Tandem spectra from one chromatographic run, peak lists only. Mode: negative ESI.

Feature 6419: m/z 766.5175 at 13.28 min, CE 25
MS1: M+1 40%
112.9837:2 126.9032:100 226.8753:5 303.2312:3

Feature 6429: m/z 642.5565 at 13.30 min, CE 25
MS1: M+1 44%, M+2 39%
144.9036:100 153.2085:88 607.3040:89

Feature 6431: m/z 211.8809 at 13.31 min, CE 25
126.9032:100 211.8807:22

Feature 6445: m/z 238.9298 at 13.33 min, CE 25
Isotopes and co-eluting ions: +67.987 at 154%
96.9580:4 102.9550:100 112.9838:11 126.9033:17 150.9080:3 170.8813:5 170.9417:4 171.0096:5 195.1367:8 223.0262:3

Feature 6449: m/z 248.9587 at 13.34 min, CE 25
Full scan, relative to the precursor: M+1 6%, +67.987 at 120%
112.9838:100 136.9085:3 180.9108:9

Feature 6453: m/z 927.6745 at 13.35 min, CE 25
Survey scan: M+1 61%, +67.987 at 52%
110.9469:2 112.9838:100 126.9029:5 144.9055:2 224.9036:2 232.1039:3 799.6616:16

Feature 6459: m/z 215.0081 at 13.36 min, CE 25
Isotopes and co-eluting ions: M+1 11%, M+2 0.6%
214.9581:1 215.0078:100

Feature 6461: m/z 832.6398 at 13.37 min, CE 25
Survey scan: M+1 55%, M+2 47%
103.8518:27 581.0063:25 670.5667:22 772.6314:23 796.6580:40 832.6469:100

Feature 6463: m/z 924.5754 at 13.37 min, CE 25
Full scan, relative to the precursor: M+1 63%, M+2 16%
126.9032:100 227.2632:3 227.2883:2

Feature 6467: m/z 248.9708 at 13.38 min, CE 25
112.9838:100 136.9075:3 180.9108:9 248.9713:90

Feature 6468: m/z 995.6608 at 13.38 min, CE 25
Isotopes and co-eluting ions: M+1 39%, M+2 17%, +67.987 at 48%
108.9561:4 110.9348:5 112.9838:100 140.0874:4 180.9710:14 217.1944:4 417.3425:5 799.6624:17

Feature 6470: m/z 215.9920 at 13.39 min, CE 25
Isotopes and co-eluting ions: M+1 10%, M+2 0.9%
144.0071:2 172.0020:1 215.9918:100

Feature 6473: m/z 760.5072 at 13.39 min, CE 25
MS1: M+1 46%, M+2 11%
126.9032:100 226.8680:5

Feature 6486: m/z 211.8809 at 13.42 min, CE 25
126.9031:100 211.8808:23

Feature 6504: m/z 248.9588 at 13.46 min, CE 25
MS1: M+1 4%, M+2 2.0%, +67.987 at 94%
112.9838:100 136.9080:4 180.9110:9

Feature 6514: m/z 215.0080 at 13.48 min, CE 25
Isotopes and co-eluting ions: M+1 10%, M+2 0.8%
214.9585:1 215.0079:100

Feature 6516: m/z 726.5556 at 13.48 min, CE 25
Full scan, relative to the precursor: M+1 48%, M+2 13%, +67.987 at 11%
79.0586:3 112.9836:3 219.0643:7 696.5106:11 711.5325:100 726.5549:55

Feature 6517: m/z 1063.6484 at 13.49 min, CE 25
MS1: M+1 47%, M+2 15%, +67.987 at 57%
112.9839:100 180.9707:11 248.9585:10

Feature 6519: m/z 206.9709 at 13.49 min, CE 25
118.9911:16 121.0277:5 139.0047:4 162.9810:100 163.0744:2 164.8937:8 206.9710:47

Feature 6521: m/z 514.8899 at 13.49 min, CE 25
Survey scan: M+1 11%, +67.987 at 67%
95.3652:10 96.2470:11 98.2653:13 174.9543:100 187.3222:12 230.6022:15 242.9414:58

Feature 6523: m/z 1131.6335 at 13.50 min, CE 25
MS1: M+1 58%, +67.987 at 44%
110.9367:4 112.9839:100 125.0861:2 180.8976:5 180.9710:24 248.9586:31 316.9466:6 461.6771:3 754.6851:3 799.6503:4 989.2228:3

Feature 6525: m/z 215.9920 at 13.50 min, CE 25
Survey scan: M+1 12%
144.0071:2 215.9917:100

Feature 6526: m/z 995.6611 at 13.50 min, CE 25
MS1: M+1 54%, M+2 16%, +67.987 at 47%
112.9838:100 180.9711:10 799.6655:18

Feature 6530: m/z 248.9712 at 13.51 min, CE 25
112.9838:100 136.9080:2 180.9111:8 180.9711:2 248.9714:89

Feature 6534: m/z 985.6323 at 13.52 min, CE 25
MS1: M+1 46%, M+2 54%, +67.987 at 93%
102.9551:100 112.9837:8 170.9424:7 601.4114:6 792.9393:6 799.6620:40

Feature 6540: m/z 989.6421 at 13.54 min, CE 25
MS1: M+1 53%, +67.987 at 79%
104.9517:3 118.9646:5 146.9592:26 174.9541:100 385.4269:3 799.6840:3

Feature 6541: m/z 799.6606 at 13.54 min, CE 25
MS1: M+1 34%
78.9573:6 154.8635:1 168.0412:24 199.9109:1 799.6656:100

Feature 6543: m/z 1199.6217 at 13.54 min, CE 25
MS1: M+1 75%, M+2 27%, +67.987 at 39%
112.9838:100 114.8400:4 168.0570:6 180.9710:17 248.9592:42 314.8275:5 316.9456:13 410.0955:5

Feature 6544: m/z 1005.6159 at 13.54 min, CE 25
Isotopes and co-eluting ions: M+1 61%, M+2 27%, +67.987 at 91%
78.9573:27 102.9470:39 145.9390:12 146.9372:100 190.9262:69 267.9661:33 601.1380:13 615.3560:31 667.5201:13 899.5787:38

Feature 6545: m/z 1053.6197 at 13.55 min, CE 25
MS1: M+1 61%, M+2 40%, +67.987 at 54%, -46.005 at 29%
102.9551:100 110.9364:5 112.9840:12 228.2870:5 238.9301:10 297.3445:5 799.6610:11

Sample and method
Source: Mus musculus
Acquired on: Thermo Q Exactive Plus Orbitrap
Material: liver
Treatment: normal diet
Genotype: LBP overexpression knock-in (LBP KI/KI)
Time: 16 weeks
Method: negative mode, reversed phase C18
Sample: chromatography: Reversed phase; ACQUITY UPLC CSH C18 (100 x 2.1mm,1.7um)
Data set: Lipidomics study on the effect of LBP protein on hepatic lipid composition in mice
